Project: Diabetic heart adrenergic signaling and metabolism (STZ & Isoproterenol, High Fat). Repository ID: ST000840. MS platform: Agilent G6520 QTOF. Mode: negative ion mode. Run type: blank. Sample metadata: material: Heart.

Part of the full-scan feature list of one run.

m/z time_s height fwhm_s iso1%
546.725 717 1.6e3 54 -
336.795 718 1.9e3 8 -
302.930 718 1.8e3 42 -
320.820 719 3.8e3 46 -
233.036 719 1.5e3 26 -
548.718 720 2.0e3 52 -
386.795 720 1.8e3 18 -
302.927 720 1.7e3 12 -
508.732 720 1.4e3 14 -
238.889 721 2.2e3 18 -
154.926 721 1.5e3 11 -
408.825 722 2.1e3 24 -
474.777 722 1.9e3 21 -
498.721 723 1.4e3 15 -
155.037 724 3.8e3 11 -
376.787 724 1.6e3 23 -
366.829 725 3.5e3 92 -
482.751 725 1.7e3 51 -
254.855 725 1.6e3 9 -
342.862 726 2.1e3 28 -
516.691 726 1.4e3 91 -
338.788 727 1.9e3 29 -
386.792 729 1.8e3 42 -
498.727 729 1.6e3 69 -
394.752 729 1.5e3 29 -
378.780 730 1.6e3 54 -
348.056 730 1.4e3 10 -
794.533 730 1.4e3 45 -
326.074 731 4.1e3 11 22
318.903 731 1.5e3 32 -
500.718 731 1.5e3 23 -
442.756 732 2.7e3 44 -
214.857 732 1.7e3 35 -
270.929 732 1.6e3 10 -
628.663 732 1.5e3 10 -
508.724 732 1.4e3 52 -
378.224 734 5.4e3 15 25
384.797 734 4.1e3 99 -
320.825 734 2.7e3 56 -
196.892 734 2.3e3 52 -
149.037 734 2.2e3 14 -
506.733 735 2.3e3 47 -
564.704 735 1.8e3 15 -
392.758 735 1.4e3 26 -
180.935 736 2.7e3 23 -
553.753 736 2.4e3 14 84
604.294 736 1.8e3 52 93
400.770 737 3.8e3 30 -
318.832 737 3.7e3 108 -
554.739 737 1.9e3 17 -
580.668 737 1.7e3 72 -
214.928 737 1.7e3 72 -
376.209 738 2.7e3 16 30
822.546 738 1.4e3 53 -
628.670 738 1.4e3 24 -
358.839 739 1.4e3 13 -
360.813 740 1.5e3 12 -
227.090 741 2.7e3 21 -
201.053 742 1.4e3 21 -
219.019 743 2.5e3 7 -
219.020 744 2.5e3 31 -
185.081 744 2.4e3 27 -
172.942 744 2.3e3 18 -
278.908 744 2.1e3 24 -
207.059 744 1.9e3 194 -
562.700 744 1.7e3 40 -
267.024 744 1.4e3 29 -
220.929 746 4.8e3 47 -
167.070 746 2.9e3 24 -
441.115 746 2.5e3 144 -
392.762 746 1.5e3 33 -
338.791 746 1.5e3 81 -
524.707 746 1.4e3 50 -
480.721 747 1.8e3 10 -
116.065 747 1.6e3 61 -
203.046 748 4.3e3 25 -
294.607 748 2.1e3 11 41
205.040 748 2.0e3 34 -
154.914 749 3.1e3 9 -
440.764 750 2.6e3 90 -
570.707 750 1.7e3 69 -
172.943 751 2.4e3 10 -
358.834 751 1.7e3 27 -
221.013 752 1.5e3 42 -
302.872 753 3.3e3 45 -
132.078 753 2.1e3 26 -
418.751 753 1.6e3 8 -
206.902 754 2.9e3 89 -
308.085 754 1.5e3 15 -
846.562 756 2.6e3 144 43
504.736 756 1.9e3 82 -
328.836 756 1.8e3 29 -
344.813 757 2.4e3 56 -
243.064 757 1.4e3 13 -
196.897 758 1.9e3 14 -
382.802 759 3.7e3 80 -
189.031 759 2.0e3 27 -
442.759 759 1.8e3 50 -
448.773 760 4.4e3 86 -
418.745 760 1.7e3 13 -
171.066 760 1.4e3 22 -
458.731 761 2.5e3 100 -
524.701 761 1.5e3 51 -
236.901 762 2.9e3 20 -
172.939 762 2.1e3 11 -
278.911 762 1.9e3 27 -
336.795 763 3.5e3 92 -
238.850 763 2.4e3 18 -
522.708 763 2.3e3 64 -
204.997 763 1.6e3 13 -
376.797 766 1.6e3 5 -
156.981 767 4.8e3 89 -
586.681 767 1.6e3 68 -
254.864 768 1.7e3 64 -
474.705 769 2.2e3 52 -
578.673 769 1.4e3 34 -
328.834 770 1.6e3 20 -
983.965 770 1.6e3 99 -
150.047 771 2.9e3 15 -
464.748 772 3.7e3 73 -
194.035 773 4.6e3 16 -
456.736 773 2.4e3 78 -
414.749 773 1.9e3 67 -
506.730 773 1.8e3 35 -
466.751 775 1.7e3 44 -
222.875 776 4.4e3 162 -
402.768 776 2.4e3 98 -
196.900 776 1.8e3 12 -
376.796 777 1.7e3 20 -
358.788 779 4.9e3 52 -
280.831 779 3.3e3 107 -
480.723 779 2.7e3 56 -
114.919 779 1.9e3 112 -
472.707 779 1.6e3 80 -
432.717 779 1.5e3 26 -
416.745 780 3.6e3 79 -
418.745 780 2.1e3 14 -
538.683 781 2.1e3 38 -
270.830 782 1.6e3 32 -
154.911 783 4.3e3 34 -
554.654 783 1.4e3 5 -
334.800 784 3.6e3 91 -
196.896 784 2.1e3 14 -
374.759 784 1.4e3 49 -
398.776 785 3.1e3 74 -
236.902 785 2.9e3 29 -
292.814 785 2.3e3 56 -
392.767 785 1.5e3 41 -
520.709 786 2.1e3 61 -
400.771 788 4.1e3 52 -
476.702 788 1.5e3 56 -
296.806 789 2.8e3 65 -
350.772 789 2.2e3 79 -
310.782 789 1.7e3 69 -
132.931 790 2.6e3 135 -
110.892 790 2.1e3 101 -
432.717 790 1.4e3 7 -
212.864 792 2.4e3 88 -
392.763 793 1.7e3 12 -
360.798 794 1.6e3 8 -
596.645 794 1.6e3 50 -
352.768 795 2.8e3 85 -
440.771 795 1.8e3 35 -
547.754 795 1.7e3 33 65
408.732 795 1.5e3 51 -
114.973 795 1.5e3 92 -
196.902 796 1.7e3 8 -
113.018 796 1.4e3 10 -
294.809 797 5.5e3 85 -
214.859 798 2.0e3 101 -
376.800 798 1.5e3 21 -
172.944 799 2.7e3 41 -
259.118 799 2.2e3 13 -
344.810 799 1.5e3 9 -
368.740 800 1.7e3 39 -
354.764 800 1.6e3 97 -
282.086 801 4.7e3 15 19
108.895 802 2.7e3 107 -
418.747 802 1.7e3 10 -
302.932 805 1.8e3 10 -
474.701 805 1.5e3 4 -
260.929 806 4.4e3 13 -
310.926 806 3.6e3 12 -
224.969 806 3.0e3 13 -
278.896 806 2.9e3 13 16
302.874 806 2.5e3 26 -
300.878 806 2.4e3 13 -
336.800 806 2.1e3 9 -
186.978 806 1.6e3 12 -
326.898 807 5.7e3 16 -
166.004 807 4.5e3 11 -
432.926 807 2.8e3 11 -
246.952 807 2.8e3 12 -
69.005 807 2.5e3 12 -
394.971 807 2.4e3 8 -
364.858 807 1.9e3 13 -
340.870 807 1.6e3 12 -
266.940 807 1.6e3 14 -
226.961 807 1.4e3 9 -
262.926 808 5.1e3 15 -
